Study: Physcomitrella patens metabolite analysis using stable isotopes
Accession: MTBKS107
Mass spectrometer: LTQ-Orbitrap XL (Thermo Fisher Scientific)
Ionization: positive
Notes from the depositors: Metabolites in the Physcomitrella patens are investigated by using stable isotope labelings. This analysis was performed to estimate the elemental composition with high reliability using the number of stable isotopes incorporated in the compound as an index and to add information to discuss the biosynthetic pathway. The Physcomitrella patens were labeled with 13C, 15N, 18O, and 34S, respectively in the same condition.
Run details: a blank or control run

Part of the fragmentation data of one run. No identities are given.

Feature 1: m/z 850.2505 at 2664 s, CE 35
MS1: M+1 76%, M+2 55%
816.535 100
815.301 71
597.816 15
577.476 19
444.969 21
430.132 31
371.405 24
357.074 27
356.112 39
355.202 52
342.057 13
341.204 19
282.185 22
281.186 37

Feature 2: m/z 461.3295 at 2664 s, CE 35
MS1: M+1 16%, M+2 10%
224.980 9
209.022 18
207.134 81
193.064 100
191.114 17

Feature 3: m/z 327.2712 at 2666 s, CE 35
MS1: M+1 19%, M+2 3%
310.255 13
309.159 100
249.219 10
227.125 6
213.037 7
143.161 4
129.174 5

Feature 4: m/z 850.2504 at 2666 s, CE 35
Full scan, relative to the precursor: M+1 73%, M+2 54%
819.768 10
815.863 12
814.929 30
814.308 96
576.977 8
495.354 9
444.827 25
429.093 26
370.954 30
355.119 100
341.088 28
281.129 66
266.965 25
248.775 10

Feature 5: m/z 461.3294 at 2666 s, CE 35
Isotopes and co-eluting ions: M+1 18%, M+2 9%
225.036 9
209.083 17
207.039 78
193.157 100
191.122 14
177.169 5

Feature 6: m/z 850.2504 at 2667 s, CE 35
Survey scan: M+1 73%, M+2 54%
815.525 76
814.830 100
798.858 10
519.614 10
504.047 11
445.896 10
430.070 10
428.913 20
372.017 15
370.938 26
356.109 46
355.052 55
281.040 28
267.250 15

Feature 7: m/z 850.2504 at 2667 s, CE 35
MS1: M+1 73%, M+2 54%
831.308 8
820.465 14
816.365 100
664.382 10
578.460 9
446.845 19
445.839 8
444.930 9
370.865 11
357.065 12
355.960 23
355.179 26
343.150 12
266.976 20

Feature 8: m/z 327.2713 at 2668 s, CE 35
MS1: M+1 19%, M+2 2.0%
310.207 17
309.185 100
249.151 10
227.286 5
213.205 4

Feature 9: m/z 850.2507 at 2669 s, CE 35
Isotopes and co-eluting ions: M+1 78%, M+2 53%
818.861 7
814.564 53
502.763 18
444.756 29
428.886 24
414.943 5
370.952 10
355.136 100
341.092 11
324.999 11
281.071 23
266.983 13
251.053 10
249.068 6

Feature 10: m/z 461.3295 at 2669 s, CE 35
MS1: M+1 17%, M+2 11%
224.927 11
209.114 18
207.047 72
193.088 100
190.999 16

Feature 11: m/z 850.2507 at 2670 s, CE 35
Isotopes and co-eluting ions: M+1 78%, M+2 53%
815.858 21
815.033 100
769.114 11
593.391 11
577.005 20
503.837 15
429.497 21
370.899 13
356.093 23
355.142 60
282.076 12
281.157 22
267.259 12
249.120 15

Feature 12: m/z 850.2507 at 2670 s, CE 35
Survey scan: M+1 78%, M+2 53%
816.436 100
815.532 45
770.437 16
577.345 9
520.183 9
504.244 13
446.998 9
445.067 14
429.302 13
357.134 18
356.304 21
355.075 12
341.868 14
281.115 10

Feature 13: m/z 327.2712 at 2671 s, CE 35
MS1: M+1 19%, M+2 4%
310.254 18
309.276 100
291.331 5
249.250 11
227.119 7
213.163 7
129.046 5

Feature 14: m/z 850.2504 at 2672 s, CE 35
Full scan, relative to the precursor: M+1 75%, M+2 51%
814.375 91
577.528 6
576.471 8
518.403 11
502.878 21
444.789 10
428.940 12
370.763 30
355.063 100
341.064 16
325.012 11
281.091 20
267.097 23
250.768 7

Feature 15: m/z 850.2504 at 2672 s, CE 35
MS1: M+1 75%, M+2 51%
815.564 100
814.519 89
503.923 14
446.094 8
444.825 18
429.005 31
370.891 46
356.072 30
355.137 99
341.186 8
296.971 7
281.059 38
267.029 22
249.009 10

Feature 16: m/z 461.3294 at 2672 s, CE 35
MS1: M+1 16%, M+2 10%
224.875 13
211.083 5
209.001 17
207.161 79
193.070 100
190.960 17

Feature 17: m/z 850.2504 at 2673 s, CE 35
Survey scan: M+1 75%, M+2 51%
833.441 18
816.741 68
815.987 100
746.682 10
595.064 10
447.214 11
430.194 14
373.032 18
370.923 12
357.099 13
356.302 10
355.437 25
324.893 11
281.239 31

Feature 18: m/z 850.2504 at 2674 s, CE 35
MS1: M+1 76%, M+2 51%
815.534 16
814.499 58
813.829 17
576.752 12
519.002 7
502.869 29
444.859 33
428.998 35
370.902 28
355.104 100
341.035 12
325.113 9
281.116 31
267.087 26

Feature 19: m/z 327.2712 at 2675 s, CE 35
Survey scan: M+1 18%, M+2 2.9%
309.243 100
291.142 5
249.182 10
227.079 4
213.073 5

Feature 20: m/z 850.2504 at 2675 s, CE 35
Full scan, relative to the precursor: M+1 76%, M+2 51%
815.694 41
814.901 100
577.210 11
523.705 10
503.066 25
445.035 14
429.921 9
428.998 24
370.888 22
356.220 31
355.141 59
341.287 13
268.110 13
251.173 18

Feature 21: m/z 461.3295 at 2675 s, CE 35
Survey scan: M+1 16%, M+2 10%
224.974 12
209.064 16
207.064 85
193.072 100
191.026 19

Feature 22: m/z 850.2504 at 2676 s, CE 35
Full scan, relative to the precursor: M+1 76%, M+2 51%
816.854 98
816.108 81
815.057 35
762.341 18
590.670 20
462.930 18
446.750 48
431.157 22
357.064 45
355.888 27
355.052 100
283.191 19
281.296 38
268.003 24

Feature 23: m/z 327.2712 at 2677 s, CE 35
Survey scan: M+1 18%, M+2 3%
310.260 18
309.176 100
249.208 13
213.052 6

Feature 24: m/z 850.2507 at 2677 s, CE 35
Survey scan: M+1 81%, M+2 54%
831.436 8
818.895 10
814.362 58
592.699 7
576.605 16
503.146 23
444.950 38
429.118 21
371.103 16
355.092 100
341.129 15
281.159 28
266.992 19
264.958 9

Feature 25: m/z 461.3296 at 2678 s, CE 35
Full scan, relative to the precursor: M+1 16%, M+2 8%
224.967 9
210.939 5
209.096 18
207.047 77
193.070 100
191.110 16

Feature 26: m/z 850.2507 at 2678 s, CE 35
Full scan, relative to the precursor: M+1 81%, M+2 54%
833.277 8
815.580 100
814.524 26
643.337 8
519.997 9
519.114 10
503.113 10
429.079 14
371.110 11
356.202 20
355.107 70
340.927 11
281.291 15
267.186 8

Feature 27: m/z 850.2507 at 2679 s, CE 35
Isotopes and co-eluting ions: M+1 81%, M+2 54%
833.794 13
816.428 100
815.438 78
730.469 16
578.251 17
447.050 14
445.830 19
371.876 14
356.135 41
355.070 32
281.194 22
268.872 43
267.089 17
265.101 23

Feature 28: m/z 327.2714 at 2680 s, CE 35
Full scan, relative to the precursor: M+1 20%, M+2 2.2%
310.150 12
309.150 100
249.123 10
227.118 5
213.089 7

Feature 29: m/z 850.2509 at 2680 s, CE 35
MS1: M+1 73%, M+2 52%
814.976 18
814.285 74
576.437 22
518.685 25
502.730 39
444.816 21
428.908 31
370.801 27
355.119 100
341.003 14
281.176 61
267.064 30
265.329 12
251.184 21

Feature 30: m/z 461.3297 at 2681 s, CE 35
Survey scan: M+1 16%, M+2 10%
224.960 12
209.085 16
207.042 76
193.037 100
191.125 17

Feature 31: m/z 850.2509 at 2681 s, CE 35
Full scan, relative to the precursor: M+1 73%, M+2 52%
815.624 100
814.427 29
805.455 7
577.419 8
444.801 18
429.030 15
372.042 8
370.867 25
356.103 25
355.125 62
341.121 10
282.071 9
281.105 28
267.188 11

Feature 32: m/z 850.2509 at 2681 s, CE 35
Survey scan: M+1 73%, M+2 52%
816.571 100
815.670 49
814.862 39
505.122 15
503.906 12
446.907 16
444.502 13
430.963 17
356.131 36
355.061 39
343.153 13
283.174 19
281.920 27
281.103 18

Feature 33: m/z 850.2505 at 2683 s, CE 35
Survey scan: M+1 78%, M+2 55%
815.585 12
814.441 55
813.672 11
576.829 9
518.805 11
502.836 28
444.942 27
428.907 26
370.953 26
355.067 100
341.147 15
325.099 6
281.041 33
266.996 13

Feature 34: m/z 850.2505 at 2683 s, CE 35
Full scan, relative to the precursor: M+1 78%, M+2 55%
815.672 70
814.825 100
813.903 22
678.589 25
576.140 13
503.057 25
444.936 19
428.957 27
371.894 14
370.842 22
356.076 34
355.021 91
281.121 38
267.064 20

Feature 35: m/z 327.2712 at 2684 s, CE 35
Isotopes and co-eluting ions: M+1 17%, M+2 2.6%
309.193 100
249.198 8
227.119 5
213.040 5
129.109 4

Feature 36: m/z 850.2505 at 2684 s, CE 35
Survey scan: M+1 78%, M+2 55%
833.409 12
816.982 18
816.309 100
800.468 8
445.390 9
428.909 12
371.171 8
360.779 10
357.145 47
356.019 8
355.102 29
282.337 9
281.113 19
252.983 11

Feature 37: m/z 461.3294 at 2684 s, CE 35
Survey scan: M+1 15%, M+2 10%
224.934 11
211.054 4
209.001 19
207.164 79
193.068 100
190.984 23

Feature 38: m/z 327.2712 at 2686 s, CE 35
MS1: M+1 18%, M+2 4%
310.295 16
309.153 100
291.264 5
249.202 9
227.066 6
213.182 5

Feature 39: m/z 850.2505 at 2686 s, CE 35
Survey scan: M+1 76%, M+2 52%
814.514 43
813.881 24
576.871 11
502.952 14
445.226 8
429.099 41
370.929 28
355.111 100
341.217 11
281.171 32
267.071 18
265.074 9
251.208 7
249.085 11

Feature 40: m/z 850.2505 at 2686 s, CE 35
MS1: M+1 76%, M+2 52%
815.603 100
814.405 50
503.831 12
445.852 18
429.676 32
372.014 17
370.840 11
356.060 55
355.225 41
340.935 13
325.186 17
281.954 14
281.052 22
267.101 10

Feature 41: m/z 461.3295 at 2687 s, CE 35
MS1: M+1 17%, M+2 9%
224.970 11
210.998 6
209.082 21
207.054 79
193.030 100
191.075 20

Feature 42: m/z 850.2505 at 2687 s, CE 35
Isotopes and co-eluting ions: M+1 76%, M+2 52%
823.020 5
816.626 100
815.615 49
724.513 4
446.668 13
445.330 6
370.959 28
357.062 14
356.103 13
355.030 26
308.020 5
281.884 5
281.003 14
266.921 6

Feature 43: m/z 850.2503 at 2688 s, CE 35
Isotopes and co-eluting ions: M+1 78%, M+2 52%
814.483 64
813.554 9
576.623 16
518.786 8
502.788 31
444.922 30
428.964 30
370.903 30
356.033 6
355.005 100
341.031 17
325.051 9
281.101 34
267.111 14

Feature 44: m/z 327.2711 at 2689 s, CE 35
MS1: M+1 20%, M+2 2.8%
309.223 100
291.284 4
249.219 9
233.039 5
229.187 5
227.047 5
215.080 8
213.074 6

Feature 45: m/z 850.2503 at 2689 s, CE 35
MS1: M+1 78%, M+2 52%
815.488 75
814.451 76
576.339 16
503.385 19
444.779 37
430.098 21
429.178 11
370.907 13
356.045 26
355.106 100
340.990 12
282.067 15
281.132 33
267.107 20

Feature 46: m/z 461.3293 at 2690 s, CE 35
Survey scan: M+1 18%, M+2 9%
224.949 9
210.935 6
209.082 19
207.102 92
193.058 100
190.993 18

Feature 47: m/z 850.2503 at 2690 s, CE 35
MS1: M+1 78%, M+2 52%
834.669 9
833.108 10
816.589 100
815.668 49
814.759 18
760.091 8
705.394 7
444.794 8
430.811 7
370.849 11
356.973 11
356.091 11
355.008 9
267.250 14

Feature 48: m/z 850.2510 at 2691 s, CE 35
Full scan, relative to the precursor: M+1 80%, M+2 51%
815.673 8
814.519 70
576.748 10
518.765 9
502.928 24
444.915 29
428.984 28
370.942 24
356.085 7
355.042 100
341.067 16
281.103 32
267.107 17
251.084 7

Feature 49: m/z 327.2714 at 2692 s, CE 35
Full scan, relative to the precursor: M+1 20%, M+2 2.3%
309.194 100
291.206 4
233.015 7
229.193 4
227.052 5
215.094 11
213.148 6
143.086 4

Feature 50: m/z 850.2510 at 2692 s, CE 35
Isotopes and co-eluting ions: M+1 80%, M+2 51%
815.830 52
815.230 100
814.413 83
577.111 24
503.060 24
444.999 12
430.043 14
371.833 14
370.659 40
356.055 43
355.044 96
342.323 17
291.312 13
281.080 52

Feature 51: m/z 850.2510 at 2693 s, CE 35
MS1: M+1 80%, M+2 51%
816.631 66
815.758 100
815.101 29
791.845 9
722.998 10
431.024 9
415.068 8
372.071 14
371.025 11
357.053 29
356.194 35
355.120 38
281.052 30
267.178 10

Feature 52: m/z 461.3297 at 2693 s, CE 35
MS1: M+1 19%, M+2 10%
225.000 10
209.041 16
207.038 80
193.126 100
191.047 19

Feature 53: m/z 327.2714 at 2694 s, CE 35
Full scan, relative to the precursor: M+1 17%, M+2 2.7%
310.245 20
309.127 100
249.312 8
233.055 7
227.189 5
215.176 8
213.161 5

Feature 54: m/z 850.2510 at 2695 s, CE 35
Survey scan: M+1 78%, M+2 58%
831.182 10
814.358 62
813.498 11
502.904 16
444.875 49
429.035 44
415.161 8
370.901 29
355.162 100
341.130 23
325.281 7
296.919 11
281.122 44
266.991 21

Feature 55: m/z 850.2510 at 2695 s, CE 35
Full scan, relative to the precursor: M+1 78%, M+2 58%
833.201 16
815.585 89
814.721 100
577.578 21
445.817 25
444.964 45
428.997 20
370.919 18
356.082 24
355.160 46
298.893 15
282.145 23
281.114 40
267.158 15

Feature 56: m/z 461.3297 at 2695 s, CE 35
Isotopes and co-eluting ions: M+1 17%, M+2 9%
224.923 9
209.106 15
207.064 82
193.049 100
191.051 15

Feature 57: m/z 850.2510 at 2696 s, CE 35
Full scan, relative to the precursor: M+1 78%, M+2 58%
816.497 100
815.586 64
623.607 7
503.758 9
447.007 8
429.030 11
370.725 15
356.987 14
356.145 30
355.113 15
342.230 9
326.966 10
281.146 7
267.185 22

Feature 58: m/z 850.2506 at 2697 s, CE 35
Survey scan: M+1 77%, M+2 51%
815.647 6
814.485 61
813.477 6
576.735 10
518.734 7
502.848 27
444.854 26
428.999 20
370.871 25
355.038 100
341.052 15
296.833 4
281.104 31
267.144 17

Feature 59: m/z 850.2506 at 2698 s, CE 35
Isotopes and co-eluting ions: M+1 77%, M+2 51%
815.715 100
815.003 24
814.265 19
725.344 10
503.937 22
503.097 11
444.967 29
430.015 12
372.226 14
356.093 33
354.999 68
282.265 12
281.178 21
249.044 10

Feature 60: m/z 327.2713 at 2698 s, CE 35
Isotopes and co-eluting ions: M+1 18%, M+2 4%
309.162 100
291.353 5
249.257 11
233.052 6
227.131 5
215.108 6
213.223 7
129.006 4

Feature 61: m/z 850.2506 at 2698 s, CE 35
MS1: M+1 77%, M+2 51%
816.404 100
815.623 48
763.579 7
504.942 11
446.058 14
428.869 16
372.740 7
357.222 23
356.242 27
355.121 54
325.147 8
282.151 13
281.180 11
267.021 13

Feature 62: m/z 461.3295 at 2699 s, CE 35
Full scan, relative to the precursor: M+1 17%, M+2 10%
225.039 12
211.021 4
209.006 16
207.053 78
193.005 100
191.054 14

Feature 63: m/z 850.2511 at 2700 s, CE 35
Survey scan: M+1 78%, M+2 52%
815.452 7
814.533 60
813.755 10
576.567 15
502.840 31
444.830 26
428.977 26
371.043 28
355.089 100
341.114 15
325.022 8
281.077 36
267.049 15
251.042 5

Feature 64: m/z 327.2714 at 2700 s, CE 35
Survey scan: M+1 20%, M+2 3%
309.199 100
291.271 6
249.209 7
227.068 5
213.106 5

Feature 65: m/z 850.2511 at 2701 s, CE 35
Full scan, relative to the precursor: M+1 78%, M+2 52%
815.264 55
814.157 36
503.073 16
445.912 11
444.834 26
430.119 14
429.483 9
370.896 10
356.199 18
355.101 100
341.135 12
281.909 12
281.197 23
268.060 8

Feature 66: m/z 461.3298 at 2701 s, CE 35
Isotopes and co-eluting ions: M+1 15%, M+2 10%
224.937 13
210.942 5
209.068 19
207.098 83
193.040 100
191.049 17

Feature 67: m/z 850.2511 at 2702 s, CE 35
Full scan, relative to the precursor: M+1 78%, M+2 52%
816.544 100
815.590 89
805.266 9
561.610 12
521.317 17
446.948 10
372.840 17
357.092 22
356.253 26
355.019 35
299.823 8
283.149 9
281.072 32
267.107 11

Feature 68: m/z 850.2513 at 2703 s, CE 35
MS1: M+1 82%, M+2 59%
815.533 8
814.496 65
813.761 11
576.702 12
502.917 30
444.878 28
428.983 25
370.935 24
355.026 100
341.021 12
325.203 7
281.140 31
267.046 19
251.115 6

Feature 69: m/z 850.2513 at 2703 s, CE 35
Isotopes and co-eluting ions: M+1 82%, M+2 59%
815.569 100
814.307 35
813.597 14
809.351 8
518.667 13
504.125 8
444.751 8
429.909 9
429.020 14
371.728 20
356.148 18
355.134 50
281.010 26
267.103 21

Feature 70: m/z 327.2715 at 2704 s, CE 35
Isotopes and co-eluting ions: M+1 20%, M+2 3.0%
309.192 100
249.244 8
227.192 6
213.181 4

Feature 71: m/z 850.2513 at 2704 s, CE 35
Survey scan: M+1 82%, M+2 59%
816.432 100
815.360 41
576.981 7
504.219 9
502.874 10
445.254 8
431.141 11
429.079 9
356.918 12
356.109 18
355.108 27
341.081 7
326.146 13
281.052 18

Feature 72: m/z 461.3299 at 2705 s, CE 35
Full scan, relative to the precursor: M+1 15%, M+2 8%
224.967 13
211.090 5
209.062 18
207.066 79
193.071 100
191.017 18

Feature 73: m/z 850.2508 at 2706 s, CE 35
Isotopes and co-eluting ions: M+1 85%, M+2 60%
815.799 8
814.617 59
813.866 25
576.900 9
518.712 10
502.938 24
444.927 29
429.003 23
370.949 25
355.047 100
341.017 13
325.019 8
281.063 30
266.975 13

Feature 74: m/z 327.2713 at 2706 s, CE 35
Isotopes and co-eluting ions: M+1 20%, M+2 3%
309.358 100
308.752 20
291.324 5
249.225 10
227.130 6
213.234 7
143.161 4

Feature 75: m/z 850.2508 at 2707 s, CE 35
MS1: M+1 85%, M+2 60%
815.392 100
814.241 35
699.569 6
502.766 11
444.760 12
429.153 11
370.763 11
356.221 35
355.018 60
342.224 9
340.964 9
282.094 11
281.179 13
267.126 7

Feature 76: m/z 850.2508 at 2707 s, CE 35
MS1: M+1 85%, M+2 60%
816.901 54
816.288 100
815.246 65
505.074 26
447.018 14
446.036 28
431.103 21
428.899 14
370.976 33
356.968 46
356.018 19
355.116 56
343.138 17
281.241 26

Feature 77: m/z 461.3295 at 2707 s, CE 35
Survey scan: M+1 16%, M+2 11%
224.941 11
211.082 5
208.999 20
207.110 89
193.172 100
191.058 19
176.883 4

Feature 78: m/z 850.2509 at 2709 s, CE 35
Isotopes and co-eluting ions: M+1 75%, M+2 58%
814.408 76
576.596 13
518.958 7
502.847 28
445.051 19
444.412 9
428.950 21
370.962 29
355.028 100
341.033 19
325.117 11
281.065 33
267.072 19
251.053 8

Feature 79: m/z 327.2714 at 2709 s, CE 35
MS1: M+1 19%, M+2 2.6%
309.140 100
249.190 8
227.232 5
213.186 5
143.100 4

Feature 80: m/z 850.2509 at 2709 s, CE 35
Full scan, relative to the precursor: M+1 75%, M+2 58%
833.778 10
815.410 100
814.319 36
518.809 9
503.280 17
446.108 19
429.157 23
371.031 20
356.124 37
355.041 79
342.235 11
325.217 13
281.066 28
266.886 11

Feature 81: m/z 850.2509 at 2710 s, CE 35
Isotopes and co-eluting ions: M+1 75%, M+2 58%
816.505 100
815.360 41
593.514 10
504.853 15
504.049 10
503.261 16
445.037 11
430.142 13
429.206 16
357.080 22
356.173 17
355.041 30
282.306 10
267.058 10

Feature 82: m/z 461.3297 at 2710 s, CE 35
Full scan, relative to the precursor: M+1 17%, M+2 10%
225.041 10
211.039 5
208.998 18
207.087 87
193.133 100
191.068 19

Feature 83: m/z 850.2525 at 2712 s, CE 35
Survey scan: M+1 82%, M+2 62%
814.449 66
576.877 7
576.084 6
518.564 4
502.770 26
444.823 23
429.085 18
371.028 20
355.034 100
341.157 17
325.021 5
281.093 27
267.080 16
250.977 6

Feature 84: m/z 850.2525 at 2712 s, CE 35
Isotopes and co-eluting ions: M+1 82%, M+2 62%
815.546 39
814.594 100
577.757 9
576.342 9
502.726 9
444.820 18
430.175 9
429.073 12
370.963 13
356.072 25
355.092 76
341.076 9
282.073 11
281.210 16

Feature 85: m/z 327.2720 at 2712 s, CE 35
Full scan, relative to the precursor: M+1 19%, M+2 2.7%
309.209 100
249.311 6
227.180 7
213.104 7

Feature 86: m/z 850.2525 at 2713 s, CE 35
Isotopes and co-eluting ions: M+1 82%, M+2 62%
834.349 5
816.601 100
815.593 63
800.078 6
791.603 5
446.713 10
444.979 9
428.977 9
371.058 8
356.279 12
355.080 30
342.096 7
282.220 17
250.993 8

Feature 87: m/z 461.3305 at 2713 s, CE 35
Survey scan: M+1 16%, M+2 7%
224.948 13
209.071 21
207.071 79
193.051 100
190.988 16

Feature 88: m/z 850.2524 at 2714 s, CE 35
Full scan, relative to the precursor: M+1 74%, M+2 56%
815.638 8
814.607 53
813.806 17
576.621 9
502.808 23
444.810 24
429.081 23
370.922 24
355.085 100
341.124 17
325.075 7
281.094 31
267.127 20
250.894 6

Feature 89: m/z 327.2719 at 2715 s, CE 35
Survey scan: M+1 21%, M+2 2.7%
309.182 100
291.224 5
249.301 9
227.123 6
213.079 7
143.150 4
129.086 4

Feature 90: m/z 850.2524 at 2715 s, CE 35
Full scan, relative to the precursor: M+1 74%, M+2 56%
815.613 69
814.951 100
813.415 10
753.629 10
577.395 27
503.152 17
446.083 12
445.004 20
429.886 19
370.950 34
356.120 34
355.056 74
281.087 24
267.099 20

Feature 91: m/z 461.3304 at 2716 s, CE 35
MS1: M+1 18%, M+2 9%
225.001 10
209.053 18
207.114 85
193.021 100
191.027 18
